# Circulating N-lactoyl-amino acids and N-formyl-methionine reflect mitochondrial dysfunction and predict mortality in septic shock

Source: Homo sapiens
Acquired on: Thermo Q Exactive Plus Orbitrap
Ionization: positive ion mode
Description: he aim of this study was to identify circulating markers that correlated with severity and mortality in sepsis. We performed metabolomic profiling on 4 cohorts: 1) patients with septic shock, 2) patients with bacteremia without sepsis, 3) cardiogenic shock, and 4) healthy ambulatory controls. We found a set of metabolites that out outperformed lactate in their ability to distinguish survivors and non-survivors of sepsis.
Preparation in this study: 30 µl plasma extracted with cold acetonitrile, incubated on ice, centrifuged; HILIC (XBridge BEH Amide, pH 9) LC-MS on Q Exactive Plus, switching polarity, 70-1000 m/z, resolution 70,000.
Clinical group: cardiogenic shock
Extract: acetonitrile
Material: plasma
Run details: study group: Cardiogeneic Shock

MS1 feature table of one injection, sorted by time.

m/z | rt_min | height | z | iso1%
226.979 | 6.24 | 3.4e5 | - | -
399.927 | 6.24 | 2.7e5 | - | -
824.969 | 6.24 | 2.6e5 | - | -
688.958 | 6.24 | 2.5e5 | - | -
766.928 | 6.24 | 2.3e5 | - | -
974.922 | 6.24 | 2.2e5 | - | -
308.990 | 6.24 | 2.1e5 | - | -
87.749 | 6.24 | 2.1e5 | - | -
187.009 | 6.24 | 2.1e5 | - | -
108.249 | 6.24 | 2.0e5 | - | -
572.961 | 6.24 | 2.0e5 | - | -
71.657 | 6.24 | 1.9e5 | - | -
906.972 | 6.24 | 1.7e5 | - | -
710.396 | 6.24 | 1.7e5 | - | -
674.455 | 6.26 | 1.0e6 | - | -
738.916 | 6.26 | 8.8e5 | - | -
228.022 | 6.26 | 8.1e5 | - | -
376.966 | 6.26 | 7.8e5 | - | -
943.923 | 6.26 | 7.1e5 | - | -
861.921 | 6.26 | 6.5e5 | - | -
742.966 | 6.26 | 6.5e5 | - | -
838.462 | 6.26 | 6.5e5 | - | -
251.983 | 6.26 | 4.7e5 | - | -
226.999 | 6.26 | 4.3e5 | - | -
105.005 | 6.26 | 4.1e5 | - | -
868.956 | 6.26 | 3.2e5 | - | -
186.966 | 6.26 | 2.6e5 | - | -
915.401 | 6.26 | 1.8e5 | - | -
554.942 | 6.26 | 1.5e5 | - | -
604.932 | 6.26 | 1.1e5 | - | -
228.983 | 6.28 | 2.0e5 | - | -
106.971 | 6.28 | 1.7e5 | - | -
274.910 | 6.30 | 1.0e6 | - | -
545.019 | 6.30 | 1.0e6 | 1 | 26
225.034 | 6.30 | 5.7e5 | - | -
650.982 | 6.30 | 3.7e5 | - | -
318.900 | 6.30 | 3.5e5 | - | -
340.882 | 6.30 | 3.2e5 | - | -
585.011 | 6.30 | 3.2e5 | - | -
296.918 | 6.30 | 2.2e5 | - | -
446.845 | 6.30 | 1.6e5 | - | -
486.977 | 6.31 | 8.2e5 | 1 | 25
441.034 | 6.31 | 8.1e5 | 1 | 24
244.079 | 6.31 | 7.4e5 | - | -
592.940 | 6.31 | 3.1e5 | - | -
136.048 | 6.31 | 2.5e5 | - | -
526.969 | 6.31 | 2.4e5 | - | -
570.959 | 6.31 | 2.2e5 | - | -
546.997 | 6.31 | 2.1e5 | - | -
561.076 | 6.31 | 1.7e5 | - | -
654.940 | 6.31 | 1.5e5 | - | -
695.072 | 6.33 | 8.5e5 | 1 | 49
443.013 | 6.33 | 7.9e5 | 1 | 30
717.054 | 6.33 | 6.9e5 | 1 | 54
739.036 | 6.33 | 4.0e5 | 1 | 69
539.094 | 6.33 | 2.3e5 | - | -
209.073 | 6.33 | 2.1e5 | - | -
375.005 | 6.33 | 2.0e5 | - | -
370.999 | 6.33 | 1.2e5 | - | -
781.028 | 6.33 | 1.2e5 | 1 | 56
396.987 | 6.33 | 1.1e5 | - | -
247.004 | 6.33 | 9.1e4 | - | -
261.077 | 6.33 | 8.3e4 | - | -
84.261 | 6.33 | 5.9e4 | - | -
372.995 | 6.33 | 5.0e4 | - | -
198.085 | 6.35 | 9.6e5 | - | -
155.043 | 6.35 | 4.3e5 | - | -
162.076 | 6.35 | 3.6e5 | - | -
158.117 | 6.35 | 2.5e5 | - | -
159.113 | 6.35 | 2.2e5 | - | -
353.023 | 6.35 | 2.1e5 | - | -
262.081 | 6.35 | 2.1e5 | - | -
144.985 | 6.35 | 1.7e5 | - | -
222.079 | 6.35 | 1.5e5 | - | -
152.032 | 6.35 | 1.3e5 | - | -
367.991 | 6.35 | 1.1e5 | - | -
263.055 | 6.35 | 1.1e5 | - | -
289.071 | 6.35 | 1.1e5 | - | -
260.074 | 6.35 | 1.1e5 | - | -
203.102 | 6.35 | 1.0e5 | - | -
78.765 | 6.35 | 9.8e4 | - | -
259.061 | 6.35 | 9.8e4 | - | -
144.066 | 6.35 | 9.2e4 | - | -
239.064 | 6.35 | 9.0e4 | - | -
288.087 | 6.35 | 8.6e4 | - | -
156.082 | 6.35 | 8.2e4 | - | -
367.121 | 6.35 | 7.9e4 | - | -
227.064 | 6.35 | 6.9e4 | - | -
742.036 | 6.35 | 6.8e4 | - | -
285.069 | 6.35 | 6.7e4 | - | -
161.128 | 6.35 | 6.1e4 | - | -
142.035 | 6.35 | 5.6e4 | - | -
382.082 | 6.35 | 5.3e4 | - | -
138.066 | 6.35 | 5.2e4 | - | -
376.142 | 6.37 | 8.3e5 | - | -
176.103 | 6.37 | 4.6e5 | - | -
165.051 | 6.37 | 3.6e5 | - | -
288.119 | 6.37 | 1.5e5 | - | -
95.060 | 6.37 | 1.4e5 | - | -
120.066 | 6.37 | 1.3e5 | - | -
